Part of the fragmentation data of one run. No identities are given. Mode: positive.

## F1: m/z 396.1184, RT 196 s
#ProductMz;norm. int.
243.0869;100
244.0883;14
313.0583;9
317.0591;14
331.0735;13
335.0659;26
349.0833;48
353.0755;10
359.0661;22
373.0804;21
377.0816;10
377.1467;61
378.1501;10
391.0957;15

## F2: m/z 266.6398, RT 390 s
#ProductMz;norm. int.
86.0979;14
104.1083;36
112.9914;13
125.0005;50
131.0019;14
136.9317;21
154.9405;25
172.9534;18
180.9557;15
184.0734;100
190.9630;14
198.9679;30
216.9775;23
240.1017;20

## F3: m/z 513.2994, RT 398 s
#ProductMz;norm. int.
104.1087;29
146.9830;20
311.2592;28
325.2749;6
447.1806;5
457.2340;100
458.2326;17
476.3235;6

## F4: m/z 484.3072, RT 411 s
#ProductMz;norm. int.
134.0597;18
152.0705;100
153.0734;14
170.0821;48
171.0864;5
484.3095;9

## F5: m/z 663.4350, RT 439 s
#ProductMz;norm. int.
184.0739;100
185.0776;6
622.0287;11
663.4346;11

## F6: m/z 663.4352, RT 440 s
#ProductMz;norm. int.
184.0737;100
185.0820;6
622.0306;43
623.0381;8
663.4328;11

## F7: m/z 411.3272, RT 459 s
#ProductMz;norm. int.
134.0612;42
135.0641;10
152.0717;100
153.0745;21
249.1625;4
375.3059;6

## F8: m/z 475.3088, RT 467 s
#ProductMz;norm. int.
83.0880;5
161.0958;5
179.1090;14
215.1445;6
219.1395;4
303.2317;9
313.2229;5
331.2310;6
371.2253;7
473.2533;5
473.3460;100

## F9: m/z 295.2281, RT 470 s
#ProductMz;norm. int.
154.0637;4
295.2279;100

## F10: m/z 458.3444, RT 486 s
#ProductMz;norm. int.
145.1033;6
158.0683;4
158.0978;100
159.1053;20
160.1098;11
161.0976;5
161.1239;5
299.1659;4
315.2335;10
334.2120;8
414.3277;5
458.3435;78

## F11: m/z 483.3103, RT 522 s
#ProductMz;norm. int.
355.2210;3
357.2411;17
358.2502;3
447.2871;3
465.2519;4
465.3000;26
466.2991;8
467.3108;3
481.2908;7
481.3386;6
483.3106;100

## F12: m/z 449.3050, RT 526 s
#ProductMz;norm. int.
447.2928;2
449.3056;100

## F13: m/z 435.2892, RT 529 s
#ProductMz;norm. int.
184.0741;4
432.3669;4
433.3097;15
433.3654;5
435.2898;100

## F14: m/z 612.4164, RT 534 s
#ProductMz;norm. int.
612.4176;100
612.9160;64

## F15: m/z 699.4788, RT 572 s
#ProductMz;norm. int.
117.0922;2
184.0743;6
311.2566;2
313.2030;3
389.2527;2
445.2795;1
447.2960;3
505.3377;3
559.4431;2
561.4522;3
563.3850;2
621.4244;1
679.4662;2
699.4775;100

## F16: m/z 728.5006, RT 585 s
#ProductMz;norm. int.
117.0899;2
175.1342;1
311.2619;2
313.1993;1
389.2489;2
447.2928;3
505.3378;3
563.3831;3
589.4900;4
590.4944;2
591.5002;2
621.4133;3
679.4643;1
728.4982;100

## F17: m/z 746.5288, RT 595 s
#ProductMz;norm. int.
117.0915;24
157.1048;14
175.1348;25
184.0739;100
186.1231;15
331.2130;13
389.2507;35
447.2940;42
505.3362;41
506.3419;14
563.3768;24
621.4190;25
679.4685;24
737.5042;24

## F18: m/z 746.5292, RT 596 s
#ProductMz;norm. int.
117.0919;23
175.1329;27
184.0742;100
233.1770;14
331.2134;14
389.2516;31
447.2954;34
505.3362;35
563.3809;26
564.3764;11
621.4214;23
679.4628;19
737.5058;17
746.5341;11

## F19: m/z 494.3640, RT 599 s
#ProductMz;norm. int.
216.1031;7
232.0999;2
246.1137;5
260.1294;3
274.1407;4
356.2180;3
370.2416;6
410.2728;5
424.2874;14
476.3585;6
494.3660;100

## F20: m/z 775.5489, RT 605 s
#ProductMz;norm. int.
117.0915;10
175.1335;8
184.0745;100
185.0791;6
233.1762;6
389.2549;12
447.2936;14
505.3362;14
563.3760;12
573.4898;6
621.4192;9
679.4680;7
737.5101;7
772.5489;8

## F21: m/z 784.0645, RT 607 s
#ProductMz;norm. int.
117.0926;37
157.1032;32
175.1317;38
184.0741;100
186.1273;35
233.1766;33
389.2541;70
447.2952;73
505.3372;94
563.3790;68
621.4188;63
679.4585;66
724.4863;32
737.5032;35

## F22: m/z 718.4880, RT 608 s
#ProductMz;norm. int.
237.2228;10
311.2551;6
533.4607;25
534.4618;12
547.4727;100
548.4783;41
549.4807;8

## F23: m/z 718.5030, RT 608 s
#ProductMz;norm. int.
121.1014;6
219.2109;5
237.2219;9
311.2604;5
533.4585;14
534.4630;7
547.4737;100
548.4775;42
549.4808;9

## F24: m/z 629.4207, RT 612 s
#ProductMz;norm. int.
613.3799;11
629.4222;100

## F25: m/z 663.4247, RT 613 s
#ProductMz;norm. int.
184.0739;26
211.2062;6
521.4587;100
522.4612;38
523.4655;8
569.3982;13
570.4035;6
661.4093;13
663.4219;4

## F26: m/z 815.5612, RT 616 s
#ProductMz;norm. int.
117.0915;2
157.1037;2
184.0744;4
186.1254;2
389.2567;2
447.2912;3
505.3320;3
547.4704;6
548.4756;3
563.3798;3
621.4214;3
679.4581;3
737.5032;2
815.5617;100

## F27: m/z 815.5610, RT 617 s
#ProductMz;norm. int.
117.0925;2
175.1327;2
184.0743;3
186.1231;2
389.2521;2
447.2943;3
505.3345;2
547.4749;3
563.3784;3
621.4174;2
679.4609;3
737.5037;2
795.5475;2
815.5612;100

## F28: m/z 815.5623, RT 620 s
#ProductMz;norm. int.
117.0914;2
157.1037;1
175.1350;2
184.0743;2
186.1251;2
389.2517;2
447.2947;4
505.3369;3
563.3768;3
621.4181;3
622.4237;1
679.4628;3
737.5054;2
815.5618;100

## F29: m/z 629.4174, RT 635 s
#ProductMz;norm. int.
242.0565;1
243.0632;6
256.0708;1
257.0799;2
555.3864;6
556.3840;3
569.4006;3
570.3963;1
597.3918;13
598.3960;7
599.4018;6
600.4128;2
627.4053;19
629.4184;100

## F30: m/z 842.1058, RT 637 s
#ProductMz;norm. int.
117.0926;70
157.1037;41
175.1328;62
186.1261;27
305.9810;32
331.2089;40
389.2506;52
447.2973;63
505.3378;71
563.3782;80
621.4196;100
679.4622;42
737.5070;40
795.5460;46

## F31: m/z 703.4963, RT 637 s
#ProductMz;norm. int.
184.0741;100
185.0783;7
449.2685;16
451.2843;8
547.4752;45
548.4746;15
703.4943;16

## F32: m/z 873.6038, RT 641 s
#ProductMz;norm. int.
175.1357;3
186.1250;2
389.2531;3
447.2939;3
505.3368;2
563.3796;3
575.5037;4
621.4200;3
679.4593;4
710.4693;2
737.5014;3
795.5489;2
853.5892;2
873.6024;100

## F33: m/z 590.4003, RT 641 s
#ProductMz;norm. int.
175.1324;2
197.0789;1
331.2036;2
380.2380;1
389.2494;2
409.2745;1
438.2930;2
447.2960;3
467.3206;1
505.3364;2
506.3423;1
525.3541;2
563.3787;3
590.4001;100

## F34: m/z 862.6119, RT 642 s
#ProductMz;norm. int.
117.0919;78
157.1207;35
175.1333;60
186.1254;52
233.1761;41
389.2519;77
447.2945;100
505.3360;81
563.3774;77
621.4206;68
679.4600;67
680.4657;30
737.5019;68
795.5482;46

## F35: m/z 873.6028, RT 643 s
#ProductMz;norm. int.
117.0915;2
157.1041;1
175.1337;1
186.1244;1
389.2545;2
447.2933;3
505.3356;3
563.3766;3
575.5041;2
621.4216;3
679.4614;3
737.5013;2
795.5447;2
873.6041;100

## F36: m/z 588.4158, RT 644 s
#ProductMz;norm. int.
117.0919;55
197.0809;63
313.2033;46
380.2476;44
389.2508;91
390.2562;32
409.2697;33
438.2919;51
447.2944;100
467.3073;40
496.3289;42
505.3330;88
558.0225;38
563.3749;77

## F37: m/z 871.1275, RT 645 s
#ProductMz;norm. int.
117.0913;54
157.1051;40
175.1347;40
186.1241;47
233.1758;40
389.2512;62
447.2940;86
505.3356;73
563.3782;89
621.4213;100
679.4612;99
680.4638;35
737.5051;87
795.5449;62

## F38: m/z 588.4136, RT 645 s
#ProductMz;norm. int.
313.2004;33
371.2411;34
380.2505;28
389.2517;100
409.2662;48
429.2849;31
438.2906;58
447.2928;60
467.3106;45
467.8070;29
505.3422;46
558.0118;31
563.3737;50
564.3858;29

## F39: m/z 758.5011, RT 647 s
#ProductMz;norm. int.
81.0708;7
168.0685;12
184.0739;59
185.0816;6
207.9965;41
219.1028;68
220.1069;9
354.1340;16
368.1500;7
548.4765;12
740.4862;9
741.4877;6
755.4677;10
758.4982;100

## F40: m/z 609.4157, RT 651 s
#ProductMz;norm. int.
351.2245;1
371.2440;1
389.2523;2
409.2645;2
409.7721;1
438.2814;1
438.7928;1
447.2950;1
467.3139;2
505.3297;2
525.3550;1
563.3787;3
607.5060;1
609.4125;100

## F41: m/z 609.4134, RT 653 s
#ProductMz;norm. int.
117.0906;1
175.1333;1
313.1992;1
331.2113;1
380.2475;1
389.2539;2
409.7754;1
438.2883;1
447.2946;3
467.8145;1
496.8383;1
505.3333;2
563.3763;2
609.4132;100

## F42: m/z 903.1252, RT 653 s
#ProductMz;norm. int.
117.0913;1
175.1331;1
186.1256;2
389.2526;2
447.2947;2
505.3353;3
563.3802;3
621.4191;3
679.4627;3
737.5034;3
738.5089;3
795.5461;2
900.6459;1
903.1263;100

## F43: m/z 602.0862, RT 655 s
#ProductMz;norm. int.
117.0919;58
175.1329;35
313.2010;36
351.2247;46
380.2471;75
389.2532;83
409.2688;82
438.2904;100
438.7920;37
447.2962;95
467.3103;57
496.3314;37
505.3400;56
563.3765;42

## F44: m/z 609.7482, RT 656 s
#ProductMz;norm. int.
117.0903;1
313.2004;1
351.2268;1
380.2490;2
389.2519;2
409.2661;1
409.7691;1
438.2877;2
447.2948;3
467.3074;1
496.3322;1
505.3390;2
563.3795;2
609.7477;100

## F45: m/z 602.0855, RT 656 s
#ProductMz;norm. int.
117.0912;41
175.1358;37
371.2438;38
380.2470;81
389.2529;88
409.2682;81
409.7684;46
438.2883;100
438.7910;38
447.2952;96
467.3095;79
496.3310;41
505.3383;69
563.3782;41

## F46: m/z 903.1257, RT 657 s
#ProductMz;norm. int.
117.0912;1
175.1336;1
186.1251;2
389.2545;2
447.2949;2
505.3367;2
563.3788;2
621.4197;3
679.4586;3
737.5034;2
738.5057;2
795.5463;2
853.5881;1
903.1264;100

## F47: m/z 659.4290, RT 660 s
#ProductMz;norm. int.
244.0720;7
262.0785;5
287.0898;9
585.3931;100
586.3950;47
587.4017;9
659.4300;15

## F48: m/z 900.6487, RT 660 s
#ProductMz;norm. int.
117.0923;56
157.1206;36
175.1321;47
186.1246;47
389.2520;59
447.2963;73
505.3352;83
563.3774;75
621.4190;100
679.4619;82
737.5048;72
738.5101;37
795.5453;61
853.5895;44

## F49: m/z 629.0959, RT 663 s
#ProductMz;norm. int.
376.2870;9
377.2826;2
380.2417;2
389.2563;3
409.7684;2
438.2893;2
447.3006;2
496.3290;2
505.3387;2
563.3767;4
583.3987;2
609.7435;2
621.4166;3
629.0955;100

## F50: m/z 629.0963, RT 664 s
#ProductMz;norm. int.
117.0927;2
389.2478;2
409.2654;3
438.2904;4
447.2977;3
448.2969;2
456.3542;2
457.3679;2
458.3705;2
467.3092;2
505.3369;3
563.3801;2
621.4225;3
629.0950;100

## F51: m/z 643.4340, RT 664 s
#ProductMz;norm. int.
257.0814;7
271.0954;13
569.3987;24
570.4055;7
582.4078;10
583.4073;12
584.4160;7
597.3958;16
611.4130;6
612.4178;29
613.4245;100
614.4212;36
615.4266;6
643.4355;91

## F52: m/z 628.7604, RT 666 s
#ProductMz;norm. int.
331.2072;1
380.2473;2
389.2532;2
409.2661;2
409.7649;1
438.2946;1
447.2953;2
457.3643;2
467.3108;1
496.3296;1
505.3370;1
563.3774;2
621.4193;2
628.7610;100

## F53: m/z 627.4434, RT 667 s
#ProductMz;norm. int.
175.1323;37
313.1989;40
351.2237;41
389.2547;60
409.2672;80
409.7707;37
438.2890;100
447.2946;100
457.3652;71
467.3099;70
505.3369;54
563.3779;80
621.4199;91
624.0338;79

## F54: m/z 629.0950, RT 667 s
#ProductMz;norm. int.
313.1992;1
371.2425;1
380.2460;1
389.2531;2
409.2664;2
438.2903;2
438.7916;1
447.2939;2
467.3107;1
496.3292;1
505.3354;2
563.3776;2
621.4178;2
629.0955;100

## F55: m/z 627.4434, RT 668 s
#ProductMz;norm. int.
117.0914;42
313.1982;37
380.2476;50
389.2532;88
409.2670;67
438.2882;80
447.2958;100
467.3114;54
496.3325;59
496.8338;41
505.3361;88
563.3795;76
621.4187;91
624.0404;55

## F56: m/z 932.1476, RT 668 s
#ProductMz;norm. int.
117.0919;2
175.1349;1
186.1254;1
215.1451;1
389.2543;1
447.2943;2
505.3382;2
563.3795;3
621.4196;2
679.4615;3
737.5051;3
795.5466;2
853.5839;1
932.1464;100

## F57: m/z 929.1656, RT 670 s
#ProductMz;norm. int.
117.0908;69
157.1225;45
175.1339;62
186.1245;65
389.2520;58
447.2934;81
505.3377;73
563.3781;100
621.4185;88
679.4625;99
737.5027;92
795.5443;67
853.5873;63
929.1689;54

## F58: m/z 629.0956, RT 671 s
#ProductMz;norm. int.
313.1990;1
351.2284;1
380.2481;1
389.2527;2
409.2695;2
438.2902;1
438.7868;1
447.2943;2
467.3113;2
496.3332;1
505.3354;2
563.3790;2
621.4197;2
629.0953;100

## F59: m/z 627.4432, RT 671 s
#ProductMz;norm. int.
313.1979;30
371.2421;30
380.2473;62
389.2536;81
409.2682;72
409.7699;36
438.2903;72
438.7892;30
447.2947;100
467.3113;60
496.3302;43
505.3383;95
563.3771;61
621.4212;89

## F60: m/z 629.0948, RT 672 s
#ProductMz;norm. int.
351.2268;1
371.2403;1
380.2468;1
389.2531;1
409.2683;1
438.2899;2
447.2944;2
467.3112;1
467.8120;1
496.3321;1
505.3378;2
563.3790;1
621.4186;2
629.0950;100

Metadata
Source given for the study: food metagenome
Instrument: maXis
Preparation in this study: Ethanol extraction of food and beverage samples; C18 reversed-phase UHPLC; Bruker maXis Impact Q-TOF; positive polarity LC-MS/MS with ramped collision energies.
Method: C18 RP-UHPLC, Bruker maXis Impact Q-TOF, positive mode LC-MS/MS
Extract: ethanol
Material: food and beverage
Study: Global Foodomics dataset 3500
MassIVE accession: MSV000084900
